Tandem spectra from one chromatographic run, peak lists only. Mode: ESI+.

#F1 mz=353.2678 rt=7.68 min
m/z (Th) = 82.067,86.098,96.080,104.109,125.000,184.074,185.075,186.074,256.270,264.270,265.272
RelativeIntensity = 2,3,3,2,18,100,7,2,2,57,12

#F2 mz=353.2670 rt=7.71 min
m/z (Th) = 86.096,125.001,184.074,185.079,256.268,264.270,265.271,266.277
RelativeIntensity = 3,17,100,7,2,61,10,2

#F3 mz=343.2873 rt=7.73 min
m/z (Th) = 86.097,93.070,96.078,98.987,125.001,184.074,185.075,236.234,256.267,264.271,265.273,283.270,341.271
RelativeIntensity = 3,2,3,6,18,100,6,5,3,55,13,3,3

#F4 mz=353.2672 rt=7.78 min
m/z (Th) = 82.069,86.074,86.098,93.071,95.086,98.986,104.110,107.087,123.112,125.000,134.993,149.014,167.023,184.074,185.071,223.049,225.057,236.243,264.271,265.271,295.193,313.208,314.212,331.217,332.218,333.221,336.214,349.230,353.267
RelativeIntensity = 2,2,7,3,2,2,4,2,3,21,2,5,4,100,4,5,3,4,38,13,3,6,6,12,7,4,3,2,17

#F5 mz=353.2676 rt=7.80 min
m/z (Th) = 86.099,96.082,98.986,125.000,149.011,168.026,184.031,184.074,185.078,223.047,256.264,264.271,265.271,295.204,313.211,314.220,331.218,332.219,353.271
RelativeIntensity = 3,2,3,23,5,2,2,100,5,4,4,47,6,3,3,3,9,4,7

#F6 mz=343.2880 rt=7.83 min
m/z (Th) = 86.092,94.058,98.987,104.108,125.001,143.011,184.075,185.080,236.238,256.259,264.271,265.269,266.284,283.261
RelativeIntensity = 3,2,6,4,17,2,100,5,7,4,63,15,2,3

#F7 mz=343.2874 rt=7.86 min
m/z (Th) = 86.096,98.987,125.000,184.074,185.078,186.076,256.262,264.270,265.274,266.276
RelativeIntensity = 6,5,14,100,5,2,4,60,12,2

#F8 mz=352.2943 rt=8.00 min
m/z (Th) = 86.097,98.984,125.001,184.074,185.077,236.237,256.263,264.270,265.273,266.274
RelativeIntensity = 4,2,18,100,6,5,3,67,13,2

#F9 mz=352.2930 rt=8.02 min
m/z (Th) = 82.067,86.098,98.985,125.001,184.074,185.078,236.239,256.263,264.270,265.273
RelativeIntensity = 2,4,2,18,100,4,5,3,56,11

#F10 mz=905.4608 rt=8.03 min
m/z (Th) = 131.069,133.088,145.071,147.047,148.053,166.094,174.122,184.075,185.077,189.094,190.094,191.075,192.078,193.076,225.041,233.124,235.101,268.011,279.124,295.987,323.161,324.997,375.073,489.250,521.276,542.454,777.485,786.604,787.613,905.460
RelativeIntensity = 2,6,2,14,3,1,2,23,3,1,2,7,4,1,2,2,3,2,2,2,2,2,2,1,2,1,2,2,2,100

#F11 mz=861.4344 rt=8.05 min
m/z (Th) = 87.047,99.082,133.088,146.984,147.048,148.048,149.043,184.074,185.077,186.074,189.150,191.072,191.119,192.075,225.046,226.042,227.042,236.103,284.002,296.108,305.028,462.335,478.335,503.350,520.503,599.493,601.528,603.540,604.542,666.488,798.490,857.543,858.581,858.632,859.464,861.433
RelativeIntensity = 1,2,2,2,5,3,2,54,5,2,2,5,2,3,1,2,1,2,2,1,1,1,2,2,1,2,2,9,2,2,1,1,1,2,2,100

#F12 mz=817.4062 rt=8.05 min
m/z (Th) = 125.000,145.069,146.984,147.047,148.051,184.074,185.077,186.078,191.074,196.074,227.041,235.099,611.550,633.528,634.525,757.516,758.520,817.408
RelativeIntensity = 2,2,8,7,2,75,6,5,3,2,2,3,2,4,2,8,6,100

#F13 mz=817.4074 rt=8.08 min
m/z (Th) = 125.002,146.984,147.044,177.115,184.075,185.075,611.541,612.555,633.520,634.524,757.519,758.528,817.406
RelativeIntensity = 3,9,3,3,100,9,2,2,6,3,10,6,17

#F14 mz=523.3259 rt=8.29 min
m/z (Th) = 95.089,104.108,125.000,184.074,185.057,185.077,186.077,279.245,341.307,467.263,468.274,521.319,523.327
RelativeIntensity = 1,6,3,63,2,4,2,1,1,6,1,2,100

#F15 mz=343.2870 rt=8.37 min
m/z (Th) = 82.069,86.101,98.108,98.987,104.109,125.001,166.059,184.034,184.074,185.076,236.236,256.270,262.253,263.263,264.268,265.274,283.273
RelativeIntensity = 3,6,4,5,4,16,3,4,100,11,9,4,27,8,29,5,4

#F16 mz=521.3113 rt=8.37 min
m/z (Th) = 104.108,125.002,169.051,170.050,182.045,184.075,185.077,195.066,223.066,258.116,339.289,465.245,467.266,521.308
RelativeIntensity = 16,2,3,2,2,100,4,7,3,2,3,11,6,59

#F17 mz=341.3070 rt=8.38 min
m/z (Th) = 86.097,96.083,105.076,109.076,125.002,184.075,236.235,262.255,263.257,264.270,265.265,341.305
RelativeIntensity = 10,4,3,3,26,100,4,22,9,32,3,4

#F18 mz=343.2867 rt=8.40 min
m/z (Th) = 86.093,93.071,124.998,150.137,184.073,187.177,262.251,264.266,276.858,284.303,341.268,341.309
RelativeIntensity = 9,4,19,6,100,4,11,24,4,8,4,12

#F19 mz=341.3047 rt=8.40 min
m/z (Th) = 95.087,107.082,109.100,125.001,184.075,185.075,226.101,236.236,262.260,263.256,264.270,265.274,341.309
RelativeIntensity = 15,5,6,27,100,7,4,10,10,4,28,7,35

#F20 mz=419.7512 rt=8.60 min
m/z (Th) = 86.099,116.986,125.000,136.999,140.989,142.999,155.002,155.989,157.016,163.016,165.005,167.003,169.016,174.992,177.003,179.034,181.026,182.995,184.074,185.016,187.007,189.006,191.020,198.990,200.999,201.021,203.031,209.014,209.050,218.993,221.049,223.029,229.043,231.034,241.036,359.170
RelativeIntensity = 15,13,46,10,18,10,18,11,14,73,10,12,15,20,15,9,25,12,100,15,10,15,11,9,19,10,10,13,15,10,10,9,11,11,11,11

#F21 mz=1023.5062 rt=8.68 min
m/z (Th) = 119.017,133.088,147.049,148.054,149.044,167.055,184.075,189.096,191.073,225.042,235.096,236.095,262.250,263.259,264.264,299.067,301.063,325.081,370.124,500.487,501.497,518.483,519.504,1023.507
RelativeIntensity = 2,3,13,2,2,2,6,6,6,2,5,2,7,3,2,2,3,2,3,4,2,5,3,100

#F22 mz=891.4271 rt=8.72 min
m/z (Th) = 77.009,117.091,119.086,132.100,133.086,145.072,146.072,147.049,148.052,149.050,157.124,166.061,167.055,177.113,184.074,189.093,190.098,191.015,191.075,193.071,221.147,233.123,235.100,265.085,299.063,300.057,301.069,541.281,541.318,542.311,627.532,628.537,629.518,630.565,888.477,891.429
RelativeIntensity = 1,1,1,1,1,3,2,9,1,2,1,1,1,1,7,3,1,1,5,1,1,1,1,1,1,1,1,1,1,1,2,2,1,1,1,100

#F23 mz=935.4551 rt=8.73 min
m/z (Th) = 77.011,133.084,145.071,147.050,148.048,165.055,177.116,184.075,189.098,191.072,192.083,209.025,221.063,225.042,227.038,235.098,239.166,299.063,305.975,324.993,355.071,359.030,585.343,935.454
RelativeIntensity = 2,5,2,13,2,6,2,10,3,6,3,2,2,6,2,5,2,2,4,2,2,3,2,100

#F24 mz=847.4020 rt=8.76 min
m/z (Th) = 123.030,147.049,148.048,177.110,184.074,185.079,189.097,191.077,251.061,847.400
RelativeIntensity = 2,6,3,3,100,7,3,4,2,92

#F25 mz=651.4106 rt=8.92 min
m/z (Th) = 124.996,184.076,185.074,186.077,222.079,264.273,335.154,371.174,421.245,595.341,649.384,651.408
RelativeIntensity = 5,100,22,7,4,8,4,7,5,5,14,85

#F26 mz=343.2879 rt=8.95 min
m/z (Th) = 86.097,95.090,104.107,125.001,143.007,184.074,236.238,250.253,251.253,263.253,264.270,283.268,341.265
RelativeIntensity = 19,6,5,20,5,100,5,22,10,7,11,8,10

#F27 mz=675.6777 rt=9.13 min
m/z (Th) = 97.102,111.081,111.118,114.091,121.102,125.001,128.107,135.117,142.124,149.133,156.139,163.149,184.074,184.171,185.077,198.186,212.202,226.219,254.248,303.305,304.308,321.316,322.320,338.342,339.344
RelativeIntensity = 3,2,3,2,2,2,2,3,3,3,3,3,100,2,6,3,2,2,2,11,3,15,4,46,10

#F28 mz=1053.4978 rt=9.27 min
m/z (Th) = 121.033,133.085,145.067,147.049,148.049,167.052,189.092,191.076,192.077,195.052,225.046,233.123,235.099,236.102,240.099,262.250,283.180,300.073,429.090,481.256,629.364,630.367,631.355,657.374,1050.559,1051.562,1053.502
RelativeIntensity = 1,1,2,9,2,2,3,7,2,1,1,2,4,1,2,1,1,1,1,1,2,2,1,1,1,1,100

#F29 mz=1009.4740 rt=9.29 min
m/z (Th) = 86.099,133.083,145.068,147.048,148.048,165.060,175.097,177.114,178.120,184.071,189.093,191.073,193.073,201.107,219.086,225.028,233.115,235.099,237.094,239.094,240.097,265.097,279.138,299.064,323.154,586.354,657.364,745.422,1007.515,1009.471
RelativeIntensity = 1,2,3,14,4,3,1,3,1,2,1,6,2,1,1,1,1,2,1,1,1,1,1,3,1,1,1,1,1,100

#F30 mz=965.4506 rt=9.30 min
m/z (Th) = 89.058,117.091,121.029,133.087,145.069,146.074,147.048,148.048,149.042,161.107,165.058,166.091,184.073,189.095,191.074,192.075,193.072,195.052,234.119,235.101,236.109,239.095,240.102,251.061,279.126,302.069,309.187,323.036,356.073,357.065,430.380,541.310,542.312,613.344,963.502,965.445
RelativeIntensity = 1,1,1,3,2,1,9,2,1,1,2,1,3,2,5,1,1,1,1,2,1,1,1,1,1,1,1,1,1,1,1,1,1,1,1,100

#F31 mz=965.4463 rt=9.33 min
m/z (Th) = 115.077,131.080,133.085,145.064,147.050,148.047,177.114,184.076,189.095,191.020,191.073,193.067,195.052,221.136,225.045,227.130,233.112,235.101,279.126,284.185,405.948,552.289,570.323,657.378,963.504,965.443
RelativeIntensity = 4,3,6,6,23,9,4,8,16,4,11,3,4,4,5,3,3,10,5,4,3,4,4,6,4,100

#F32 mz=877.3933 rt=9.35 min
m/z (Th) = 97.104,104.046,133.084,145.072,146.073,147.048,148.048,165.051,166.090,169.033,177.114,184.075,185.077,189.093,191.072,192.080,195.051,225.045,235.100,251.060,279.133,283.996,285.007,287.005,295.089,299.057,300.058,305.929,305.981,325.007,357.068,575.511,701.409,758.567,875.579,877.390
RelativeIntensity = 3,2,5,3,3,29,4,3,2,3,6,44,6,5,12,3,4,7,5,3,2,3,2,2,3,6,2,2,16,2,2,3,2,5,3,100

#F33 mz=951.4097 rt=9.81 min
m/z (Th) = 101.044,117.094,133.084,145.069,147.049,161.106,163.038,166.095,167.055,177.110,189.093,191.073,192.075,193.073,195.044,221.138,225.044,233.117,235.098,239.092,240.097,249.075,251.063,253.050,283.160,299.056,309.185,325.008,355.072,373.079,570.298,833.425,904.233,907.442,951.413
RelativeIntensity = 1,1,2,2,15,1,1,2,2,3,2,5,1,1,1,1,2,1,2,1,1,1,2,1,2,1,1,1,2,1,2,1,1,1,100

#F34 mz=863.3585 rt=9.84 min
m/z (Th) = 119.015,133.073,133.088,145.067,147.048,148.051,165.058,167.058,177.117,184.073,189.096,190.096,191.071,195.051,221.118,225.042,227.029,233.119,234.122,235.101,236.107,238.122,241.092,251.068,262.044,264.269,283.175,283.998,299.062,300.066,355.069,393.210,465.261,522.523,819.371,863.357
RelativeIntensity = 2,1,2,3,16,2,2,1,1,7,6,1,3,2,1,2,1,1,1,2,1,1,1,1,1,1,2,1,5,1,1,1,1,1,1,100

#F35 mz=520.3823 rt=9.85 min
m/z (Th) = 104.109,175.102,191.044,194.067,202.085,203.096,204.051,204.098,206.067,207.074,218.065,221.055,222.058,223.067,236.075,237.075,238.055,248.231,250.091,258.150,276.034,487.351,488.352,489.346,502.375,503.368,504.375,520.381
RelativeIntensity = 3,4,2,2,5,16,6,6,7,3,3,30,24,3,100,9,3,2,3,2,2,12,3,2,55,7,5,99

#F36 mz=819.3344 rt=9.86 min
m/z (Th) = 124.998,147.049,184.074,185.079,189.097,225.038,299.066,819.334
RelativeIntensity = 3,7,100,7,2,2,3,56

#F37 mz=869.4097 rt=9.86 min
m/z (Th) = 133.087,145.069,147.047,148.051,149.047,166.088,167.054,169.034,177.114,184.073,188.102,189.098,191.073,195.047,221.138,225.043,235.098,239.096,240.092,265.090,284.187,287.145,299.060,325.077,355.071,393.224,437.227,437.252,569.315,570.318,657.375,745.418,789.392,866.354,867.358,869.405
RelativeIntensity = 28,21,62,8,8,7,9,5,12,18,7,23,28,12,12,10,12,15,6,5,5,7,6,6,9,6,5,6,10,6,13,5,6,10,13,100

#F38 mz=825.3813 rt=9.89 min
m/z (Th) = 89.060,133.085,144.075,145.071,146.981,147.048,148.054,149.046,165.059,166.093,167.059,177.113,184.032,184.074,185.080,186.080,189.096,190.097,191.072,192.074,195.056,196.074,221.080,225.045,239.100,249.083,283.171,299.062,437.238,525.267,613.340,645.478,769.413,823.336,823.527,825.379
RelativeIntensity = 5,15,4,9,9,38,5,11,5,8,5,16,4,100,8,4,18,4,13,7,7,4,4,10,8,6,4,11,6,5,5,8,4,5,4,59

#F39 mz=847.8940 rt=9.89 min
m/z (Th) = 133.086,144.080,145.068,147.046,148.052,149.044,167.056,175.094,177.109,184.074,188.107,189.096,191.074,195.051,197.051,221.141,225.040,226.045,235.107,239.098,251.051,283.183,299.062,359.031,375.200,437.230,463.238,481.267,525.282,569.327,658.364,702.403,721.469,782.554,845.634,847.891
RelativeIntensity = 21,7,23,62,8,7,18,6,12,36,10,26,29,7,6,8,13,9,7,7,12,7,13,10,6,9,9,8,7,10,7,7,9,7,7,100

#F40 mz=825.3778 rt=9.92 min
m/z (Th) = 103.023,133.089,144.081,145.065,146.981,147.047,148.050,149.045,159.102,166.093,167.059,177.047,177.112,184.074,185.075,188.104,189.095,191.075,193.070,195.049,221.067,225.040,235.102,239.094,299.063,355.068,359.025,481.252,525.290,569.317,613.332,645.486,701.364,701.401,769.482,825.381
RelativeIntensity = 8,14,5,12,7,58,7,10,5,7,5,5,10,100,15,8,11,18,4,13,5,10,4,6,5,5,5,4,7,5,10,17,4,6,10,61

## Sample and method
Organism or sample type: Homo sapiens
Mass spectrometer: maXis
Material: plasma
Study: S aureus infection biomarkers
Tags: GNPS, Metabolomics, plasma, human
